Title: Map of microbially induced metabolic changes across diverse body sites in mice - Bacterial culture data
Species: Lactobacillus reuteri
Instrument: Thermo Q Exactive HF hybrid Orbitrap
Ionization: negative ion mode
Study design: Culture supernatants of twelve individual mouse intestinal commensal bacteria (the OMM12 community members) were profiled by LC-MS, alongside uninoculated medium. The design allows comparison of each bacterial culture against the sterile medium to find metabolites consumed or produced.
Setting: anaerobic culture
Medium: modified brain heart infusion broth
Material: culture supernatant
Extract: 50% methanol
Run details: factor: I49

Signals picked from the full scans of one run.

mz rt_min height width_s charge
348.116 4.60 6.3e4 5 1
202.035 4.60 6.1e4 5 -
331.149 4.60 5.4e4 4 1
353.131 4.60 5.0e4 5 -
197.129 4.60 4.1e4 3 -
421.181 4.60 3.9e4 5 1
401.959 4.60 3.9e4 4 -
151.060 4.60 3.8e4 11 -
242.115 4.60 3.6e4 5 -
387.048 4.60 3.2e4 5 -
331.107 4.60 2.7e4 29 -
261.087 4.60 2.7e4 5 -
299.076 4.60 2.6e4 5 -
145.931 4.60 2.6e4 25 -
526.224 4.60 2.6e4 4 -
505.226 4.60 2.5e4 3 -
396.061 4.60 2.3e4 3 -
263.100 4.60 1.9e4 4 -
157.967 4.60 1.9e4 30 -
369.030 4.60 1.7e4 4 -
325.079 4.60 1.7e4 5 -
402.186 4.60 1.5e4 5 -
136.862 4.60 1.5e4 12 -
329.086 4.60 1.4e4 5 -
144.943 4.60 1.4e4 26 -
300.101 4.60 1.3e4 3 -
101.924 4.60 1.2e4 27 -
405.953 4.60 1.2e4 3 -
336.040 4.60 1.1e4 4 -
301.073 4.60 1.1e4 4 -
328.186 4.61 8.4e4 5 1
326.095 4.61 5.2e4 5 1
403.956 4.61 3.9e4 4 -
174.001 4.62 3.1e4 8 -
255.821 4.62 3.0e4 9 -
257.818 4.62 2.6e4 11 -
89.040 4.62 2.2e4 3 -
146.923 4.62 2.1e4 22 -
215.885 4.62 1.2e4 15 -
398.090 4.62 1.1e4 26 -
201.801 4.64 7.6e4 10 -
311.167 4.64 5.3e4 13 1
134.864 4.64 3.5e4 13 -
101.980 4.64 3.3e4 7 -
193.815 4.64 3.3e4 10 -
192.928 4.64 2.1e4 11 -
129.975 4.64 1.8e4 6 -
207.918 4.64 1.8e4 6 -
213.123 4.65 9.4e4 12 -
146.965 4.65 4.7e4 4 -
224.826 4.65 2.0e4 9 -
331.103 4.65 1.4e4 17 -
392.142 4.66 3.8e4 3 -
387.139 4.66 2.6e4 5 -
285.144 4.66 2.5e4 5 -
208.855 4.66 1.3e4 5 -
201.967 4.66 1.1e4 5 -
241.972 4.67 8.0e4 54 -
273.964 4.67 7.4e4 18 -
186.045 4.67 6.1e4 14 -
245.059 4.67 4.6e4 4 -
245.965 4.67 4.0e4 54 -
388.186 4.67 3.7e4 4 -
182.093 4.67 2.2e4 6 -
390.868 4.67 2.2e4 57 -
229.959 4.67 1.8e4 3 -
297.151 4.67 1.7e4 11 -
175.024 4.67 1.4e4 7 -
215.103 4.67 1.4e4 8 -
290.113 4.67 1.4e4 4 -
112.953 4.67 1.3e4 5 -
494.260 4.67 1.1e4 3 -
155.951 4.68 9.3e4 12 -
128.044 4.68 6.2e4 5 -
242.012 4.68 5.2e4 5 -
85.029 4.68 3.0e4 7 -
226.801 4.68 2.9e4 11 -
501.200 4.68 2.9e4 4 -
252.086 4.68 2.6e4 4 -
321.172 4.68 2.5e4 5 -
277.139 4.68 2.3e4 5 -
334.101 4.68 2.2e4 7 -
199.977 4.68 2.1e4 18 -
166.008 4.68 1.9e4 10 -
374.101 4.68 1.8e4 3 -
441.041 4.68 1.7e4 8 -
300.790 4.68 1.7e4 3 -
316.150 4.68 1.7e4 5 -
127.648 4.68 1.6e4 3 -
517.228 4.68 1.6e4 3 -
343.124 4.68 1.5e4 6 -
153.868 4.68 1.5e4 50 -
59.996 4.68 1.3e4 14 -
272.956 4.68 1.2e4 14 -
401.027 4.68 1.2e4 3 -
600.307 4.69 4.2e4 4 -
96.960 4.69 2.6e4 14 -
229.915 4.69 1.1e4 38 -
360.176 4.70 7.8e4 6 1
699.375 4.70 6.0e4 4 1
191.030 4.70 5.2e4 10 1
228.959 4.70 4.4e4 10 -
328.983 4.70 4.3e4 5 -
245.061 4.70 4.2e4 9 -
61.997 4.70 3.4e4 4 -
266.983 4.70 3.1e4 7 -
412.020 4.70 2.6e4 3 -
600.268 4.70 2.5e4 4 -
294.129 4.70 2.4e4 8 -
318.998 4.70 2.3e4 5 -
283.978 4.70 2.2e4 5 -
345.126 4.70 2.0e4 5 -
139.006 4.70 1.7e4 4 -
185.092 4.70 1.3e4 10 -
280.983 4.70 1.2e4 4 -
125.895 4.70 1.2e4 7 -
139.003 4.70 1.1e4 7 -
311.064 4.70 1.1e4 3 -
263.079 4.71 9.6e4 5 -
355.014 4.71 8.2e4 4 -
178.017 4.71 7.9e4 5 -
477.194 4.71 6.9e4 4 1
382.046 4.71 6.7e4 5 -
232.931 4.71 6.6e4 10 -
512.208 4.71 5.3e4 5 1
539.106 4.71 4.8e4 4 1
189.040 4.71 4.2e4 4 -
373.991 4.71 3.5e4 10 -
121.029 4.71 3.5e4 10 -
229.936 4.71 3.4e4 10 -
357.142 4.71 3.0e4 4 -
456.069 4.71 2.6e4 5 -
328.054 4.71 2.5e4 4 -
246.933 4.71 2.4e4 6 -
442.038 4.71 2.4e4 8 -
225.965 4.71 2.1e4 4 -
511.087 4.71 2.1e4 4 -
456.210 4.71 1.9e4 3 -
218.066 4.71 1.9e4 13 -
124.987 4.71 1.7e4 14 -
317.134 4.71 1.7e4 6 -
127.684 4.71 1.6e4 10 -
322.025 4.71 1.5e4 3 -
154.998 4.71 1.5e4 6 -
172.041 4.71 1.2e4 5 -
156.951 4.71 1.1e4 8 -
155.865 4.71 1.1e4 7 -
357.001 4.72 9.9e4 10 1
318.736 4.72 7.5e4 18 -
228.100 4.72 7.4e4 4 -
394.100 4.72 5.0e4 4 -
295.090 4.72 4.9e4 5 -
85.999 4.72 4.7e4 11 -
61.979 4.72 3.6e4 8 -
287.123 4.72 3.3e4 7 -
265.076 4.72 3.2e4 4 -
406.127 4.72 2.8e4 2 -
127.648 4.72 2.7e4 5 -
346.972 4.72 2.5e4 10 -
128.423 4.72 2.5e4 12 -
529.150 4.72 2.3e4 6 -
411.223 4.72 2.3e4 13 -
127.654 4.72 2.2e4 5 -
267.952 4.72 2.2e4 13 -
128.417 4.72 2.2e4 7 -
258.074 4.72 2.0e4 5 -
347.046 4.72 1.9e4 12 -
459.244 4.72 1.9e4 4 -
368.030 4.72 1.8e4 4 -
124.991 4.72 1.8e4 5 -
419.155 4.72 1.6e4 4 -
82.029 4.72 1.5e4 5 -
443.176 4.72 1.5e4 4 -
285.061 4.72 1.5e4 4 -
98.949 4.72 1.4e4 12 -
128.387 4.72 1.4e4 9 -
351.999 4.72 1.3e4 9 -
339.999 4.72 1.2e4 5 -
156.030 4.72 1.2e4 12 -
164.011 4.73 5.1e4 11 -
430.082 4.73 5.1e4 9 1
293.141 4.73 4.7e4 4 -
260.113 4.73 4.2e4 10 -
310.996 4.73 4.2e4 9 -
246.087 4.73 4.1e4 4 -
375.129 4.73 3.4e4 3 -
317.116 4.73 3.1e4 5 -
328.028 4.73 2.6e4 6 -
269.962 4.73 2.2e4 8 -
505.192 4.73 2.1e4 3 -
231.076 4.73 2.0e4 2 -
124.954 4.73 1.9e4 5 -
269.939 4.73 1.8e4 10 -
188.941 4.73 1.8e4 12 -
243.930 4.73 1.7e4 7 -
191.972 4.73 1.4e4 8 -
127.654 4.73 1.4e4 9 -
214.127 4.73 1.4e4 7 -
314.991 4.73 1.3e4 12 -
130.050 4.73 1.3e4 12 -
336.949 4.73 1.1e4 14 -
151.947 4.73 1.1e4 8 -
71.014 4.74 8.7e4 14 -
119.034 4.74 7.0e4 14 -
265.110 4.74 2.3e4 2 -
59.013 4.74 2.2e4 12 -
63.992 4.74 1.6e4 14 -
554.280 4.74 1.4e4 5 -
564.164 4.74 1.4e4 10 -
182.009 4.74 1.3e4 14 -
406.124 4.75 6.7e4 5 1
128.044 4.75 6.2e4 6 -
174.040 4.75 2.2e4 10 -
225.965 4.75 1.7e4 5 -
127.685 4.75 1.7e4 7 -
210.957 4.75 1.6e4 10 -
334.998 4.75 1.6e4 9 -
602.281 4.75 1.5e4 4 -
128.386 4.75 1.4e4 5 -
606.319 4.76 2.3e4 4 -
362.156 4.76 2.0e4 4 -
326.098 4.76 1.2e4 2 -
170.023 4.77 7.1e4 4 -
374.170 4.77 6.5e4 4 -
180.052 4.77 6.4e4 5 -
224.078 4.77 6.3e4 6 -
219.062 4.77 5.7e4 5 -
107.036 4.77 4.2e4 5 -
312.996 4.77 3.9e4 11 -
367.103 4.77 3.8e4 6 -
276.076 4.77 3.2e4 10 -
165.990 4.77 2.7e4 14 -
312.975 4.77 2.1e4 10 -
386.056 4.77 2.0e4 4 -
364.036 4.77 2.0e4 7 -
305.113 4.77 1.8e4 5 -
199.108 4.77 1.6e4 6 -
213.033 4.77 1.5e4 4 -
359.144 4.77 1.5e4 4 -
250.057 4.77 1.4e4 5 -
278.980 4.77 1.3e4 10 -
310.104 4.77 1.3e4 5 -
92.025 4.77 1.2e4 5 -
93.009 4.77 1.1e4 24 -
261.958 4.78 9.8e4 5 -
425.239 4.78 9.3e4 6 1
256.118 4.78 6.7e4 11 1
344.108 4.78 5.3e4 12 -
233.971 4.78 5.1e4 5 -
422.170 4.78 4.0e4 4 1
228.986 4.78 3.7e4 13 -
423.223 4.78 3.1e4 4 -
414.143 4.78 2.8e4 12 -
231.944 4.78 2.3e4 7 -
435.153 4.78 2.2e4 3 -
415.136 4.78 2.1e4 10 -
437.166 4.78 2.0e4 2 -
245.113 4.78 1.9e4 9 -
503.212 4.78 1.9e4 4 -
214.015 4.78 1.8e4 10 -
551.212 4.78 1.8e4 3 -
172.020 4.78 1.6e4 6 -
446.056 4.78 1.6e4 4 -
455.249 4.78 1.5e4 9 -
379.021 4.78 1.4e4 3 -
264.085 4.78 1.2e4 4 -
190.071 4.79 4.0e4 6 -
252.070 4.79 2.6e4 6 -
396.011 4.79 2.0e4 8 -
217.930 4.79 1.8e4 10 -
270.090 4.79 1.3e4 9 -
201.967 4.79 1.3e4 6 -
378.983 4.79 1.2e4 5 -
226.829 4.79 1.1e4 15 -
359.001 4.79 1.1e4 11 -
211.996 4.80 4.3e4 17 -
61.979 4.80 3.0e4 4 -
61.997 4.80 2.9e4 2 -
187.990 4.80 2.8e4 16 -
146.923 4.80 2.6e4 2 -
488.234 4.80 1.1e4 4 -
101.024 4.81 1.0e5 16 -
235.032 4.81 6.5e4 16 1
110.975 4.81 4.2e4 9 -
128.025 4.81 3.2e4 3 -
127.648 4.81 1.8e4 6 -
212.001 4.81 1.7e4 3 -
297.078 4.81 1.5e4 14 -
306.967 4.81 1.3e4 6 -
467.212 4.81 1.3e4 4 -
517.228 4.81 1.2e4 3 -
202.957 4.81 1.2e4 6 -
242.051 4.82 1.0e5 8 1
217.029 4.82 4.5e4 13 -
358.143 4.82 3.3e4 4 -
128.044 4.82 3.2e4 5 -
229.959 4.82 3.1e4 16 -
271.985 4.82 2.4e4 13 -
373.123 4.82 2.2e4 4 -
295.946 4.82 2.2e4 18 -
248.039 4.82 1.7e4 5 -
231.955 4.82 1.3e4 18 -
181.059 4.82 1.1e4 9 -
286.880 4.82 1.1e4 9 -
338.171 4.83 6.2e4 4 1
388.186 4.83 4.9e4 4 1
180.878 4.83 3.0e4 3 -
137.022 4.83 1.5e4 22 -
243.134 4.83 1.4e4 9 -
119.946 4.84 1.4e4 8 -
347.093 4.85 8.0e4 18 1
222.829 4.85 3.8e4 7 -
101.980 4.85 3.6e4 8 -
144.991 4.85 2.5e4 4 -
207.918 4.85 2.4e4 8 -
248.921 4.85 2.4e4 14 -
290.954 4.85 2.2e4 13 -
97.931 4.85 1.9e4 23 -
308.076 4.85 1.2e4 5 -
273.985 4.85 1.2e4 13 -
130.014 4.86 4.6e4 7 -
174.001 4.86 3.0e4 7 -
129.975 4.86 2.6e4 9 -
185.949 4.86 2.5e4 4 -
161.913 4.86 1.7e4 19 -
309.042 4.86 1.7e4 4 -
226.823 4.86 1.1e4 7 -
218.816 4.87 5.2e4 9 -
224.826 4.87 3.6e4 7 -
184.072 4.87 2.9e4 7 -
328.150 4.87 1.8e4 8 -
375.150 4.88 9.6e4 7 1
387.139 4.88 1.8e4 7 -
264.009 4.88 1.5e4 13 -
278.069 4.88 1.3e4 7 -
248.843 4.88 1.3e4 7 -
187.860 4.88 1.2e4 8 -
289.879 4.88 1.2e4 9 -
162.041 4.88 1.2e4 4 -
163.928 4.88 1.1e4 5 -
201.801 4.90 6.2e4 16 -
220.813 4.90 5.3e4 9 -
89.040 4.90 3.3e4 9 -
244.849 4.90 3.3e4 9 -
246.846 4.90 3.2e4 9 -
441.197 4.90 3.1e4 8 -
193.815 4.90 2.7e4 16 -
397.171 4.90 2.1e4 7 -
362.874 4.90 2.0e4 111 -
366.090 4.90 1.8e4 5 -
222.810 4.90 1.7e4 9 -
311.882 4.90 1.6e4 12 -
278.062 4.90 1.4e4 5 -
187.072 4.91 2.3e4 9 -
160.007 4.91 2.2e4 6 -
332.112 4.91 1.8e4 4 -
185.056 4.92 6.0e4 13 -
89.008 4.92 3.3e4 8 -
283.053 4.92 2.7e4 6 -
197.056 4.92 2.6e4 5 -
185.948 4.92 2.6e4 3 -
322.064 4.92 1.3e4 7 -
374.129 4.93 2.4e4 14 -
300.082 4.93 2.2e4 6 -
115.040 4.93 2.1e4 9 -
285.144 4.93 1.5e4 11 -
384.101 4.93 1.3e4 6 -
397.207 4.93 1.3e4 7 -
601.251 4.93 1.2e4 10 -
231.022 4.94 7.6e4 7 -
128.062 4.94 4.0e4 5 -
146.078 4.94 4.0e4 7 -
125.046 4.94 2.7e4 7 -
313.043 4.94 1.3e4 7 -
127.051 4.94 1.3e4 9 -
84.045 4.95 5.6e4 3 -
174.037 4.95 2.7e4 5 -
209.040 4.95 2.4e4 7 -
362.119 4.95 2.4e4 5 -
246.097 4.95 1.3e4 6 -
301.988 4.95 1.3e4 7 -
329.006 4.95 1.2e4 7 -
297.069 4.96 1.0e5 7 1
271.129 4.96 9.6e4 5 1
305.069 4.96 9.0e4 4 1
168.027 4.96 5.6e4 8 -
404.181 4.96 5.1e4 4 1
194.043 4.96 4.2e4 7 -
243.066 4.96 4.1e4 7 -
326.108 4.96 4.0e4 8 -
600.247 4.96 3.9e4 12 -
144.066 4.96 3.1e4 8 -
170.045 4.96 2.2e4 6 -
230.006 4.96 1.7e4 10 -
331.053 4.96 1.7e4 6 -
240.967 4.96 1.5e4 10 -
374.155 4.96 1.4e4 7 -
340.150 4.96 1.4e4 7 -
274.903 4.96 1.2e4 8 -
117.030 4.96 1.2e4 6 -
